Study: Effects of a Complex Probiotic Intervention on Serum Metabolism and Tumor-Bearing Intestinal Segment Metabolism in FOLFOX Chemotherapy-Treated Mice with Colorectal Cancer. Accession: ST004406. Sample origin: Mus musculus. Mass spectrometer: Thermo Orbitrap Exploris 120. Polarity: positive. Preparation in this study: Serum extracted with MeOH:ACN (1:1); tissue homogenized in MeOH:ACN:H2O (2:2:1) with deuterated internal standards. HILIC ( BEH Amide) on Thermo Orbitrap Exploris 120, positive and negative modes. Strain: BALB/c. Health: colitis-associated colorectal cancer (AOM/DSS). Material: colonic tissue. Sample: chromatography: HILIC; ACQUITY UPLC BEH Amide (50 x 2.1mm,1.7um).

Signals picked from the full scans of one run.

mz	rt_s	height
489.146	67	1.5e5
747.090	67	1.4e5
290.002	67	1.3e5
245.076	68	1.9e6
236.113	68	1.6e6
204.086	68	1.1e6
262.103	68	5.1e5
78.786	68	4.4e5
186.076	68	4.3e5
315.106	68	2.4e5
739.987	68	2.3e5
836.099	68	1.5e5
113.034	68	1.7e6
675.093	68	2.5e5
673.096	68	1.8e5
834.102	68	1.6e5
336.053	69	2.0e6
342.044	69	1.8e6
287.044	69	1.7e6
283.050	69	1.7e6
721.054	69	1.3e6
446.053	69	1.1e6
552.059	69	1.1e6
79.230	69	1.1e6
444.056	69	1.0e6
79.008	69	9.3e5
499.057	69	9.2e5
79.452	69	8.6e5
660.063	69	8.3e5
658.066	69	7.7e5
501.054	69	6.9e5
497.059	69	6.9e5
448.050	69	6.5e5
605.062	69	6.3e5
662.060	69	5.6e5
79.674	69	4.7e5
656.069	69	4.5e5
550.062	69	4.3e5
442.059	69	3.8e5
395.047	69	3.6e5
344.041	69	3.2e5
556.053	69	3.2e5
495.062	69	2.8e5
450.047	69	2.5e5
674.094	69	2.4e5
870.077	69	2.4e5
1195.086	69	2.1e5
419.551	69	2.0e5
676.092	69	1.8e5
835.101	69	1.5e5
337.050	69	1.3e5
553.058	70	7.6e5
874.072	70	7.2e5
393.050	70	7.1e5
554.056	70	7.1e5
391.053	70	7.1e5
872.076	70	6.0e5
873.074	70	5.9e5
551.061	70	5.7e5
289.041	70	5.4e5
84.081	70	5.1e5
555.055	70	4.4e5
871.077	70	4.3e5
503.051	70	3.4e5
609.056	70	3.4e5
603.065	70	3.2e5
389.056	70	2.9e5
664.057	70	2.8e5
232.043	70	2.8e5
339.047	70	2.3e5
230.046	70	2.0e5
1193.089	70	2.0e5
447.051	70	1.9e5
418.553	70	1.7e5
1114.583	70	1.6e5
471.556	70	1.5e5
980.078	70	1.4e5
654.072	70	1.4e5
234.041	70	1.4e5
472.554	70	1.4e5
874.571	70	1.3e5
529.338	74	1.7e6
154.072	74	7.0e5
566.381	74	5.3e5
160.061	74	3.2e5
551.320	74	2.8e5
173.085	74	2.4e5
614.483	74	1.7e5
157.076	74	1.4e5
556.441	74	1.4e5
119.035	74	1.7e6
311.040	74	1.1e6
183.107	74	9.3e5
210.135	74	6.2e5
178.072	74	4.4e5
115.063	74	4.2e5
200.078	74	4.0e5
567.142	74	3.3e5
168.051	74	2.7e5
136.038	74	2.1e5
438.379	74	2.1e5
364.008	74	2.0e5
94.040	74	1.8e5
227.125	74	1.7e5
251.101	74	1.6e5
1194.089	75	1.3e6
110.035	75	4.4e5
409.122	75	2.9e5
404.142	75	2.3e6
817.075	75	2.6e5
348.035	75	2.2e5
610.184	75	1.4e5
227.970	76	6.1e5
243.944	76	4.6e5
211.996	76	4.2e5
452.394	76	1.7e5
416.977	76	1.4e5
432.951	76	1.4e5
180.032	77	1.5e6
1196.086	77	1.1e6
137.003	77	7.5e5
137.032	77	6.9e5
137.090	77	2.9e5
137.023	77	2.8e5
137.018	77	2.5e5
1113.585	77	2.0e5
181.037	77	1.2e6
735.993	77	9.8e5
739.100	77	8.1e5
137.030	77	5.7e5
137.062	77	5.6e5
270.107	77	5.5e5
79.674	77	4.8e5
315.017	77	2.9e5
512.415	77	1.3e5
375.144	78	1.1e6
248.124	78	8.0e5
277.061	78	7.8e5
261.088	78	7.7e5
257.062	78	7.4e5
394.147	78	4.3e5
299.044	78	4.3e5
129.065	78	3.2e5
156.984	78	3.1e5
813.617	78	2.3e5
742.084	78	2.1e5
738.089	78	1.9e5
740.085	78	1.7e5
745.593	78	1.6e5
196.983	79	1.3e6
160.031	79	9.8e5
212.957	79	7.2e5
258.108	79	6.5e5
552.366	79	5.4e5
482.423	79	5.0e5
807.572	79	5.0e5
750.542	79	4.9e5
505.037	79	4.4e5
240.095	79	4.1e5
256.069	79	3.9e5
331.030	79	3.7e5
554.287	79	3.6e5
347.008	79	3.6e5
466.389	79	3.5e5
286.080	79	3.4e5
218.113	79	3.4e5
504.405	79	3.2e5
333.021	79	3.1e5
467.068	79	2.6e5
754.535	79	2.5e5
483.046	79	2.4e5
764.522	79	2.3e5
507.035	79	1.9e5
770.510	79	1.9e5
415.208	79	1.8e5
795.608	79	1.8e5
510.355	79	1.8e5
232.960	79	1.6e5
702.542	79	1.6e5
564.363	79	1.5e5
792.550	79	1.5e5
195.099	79	1.5e5
799.544	79	1.5e5
824.554	79	1.5e5
790.536	79	1.4e5
736.576	79	1.4e5
707.541	79	1.4e5
200.054	79	1.3e5
279.170	79	1.8e6
181.009	79	1.2e6
724.527	79	6.2e5
748.527	79	5.0e5
756.553	79	4.7e5
832.583	79	3.4e5
820.525	79	3.2e5
752.557	79	3.1e5
241.129	79	3.1e5
317.048	79	3.1e5
766.536	79	2.8e5
796.524	79	2.7e5
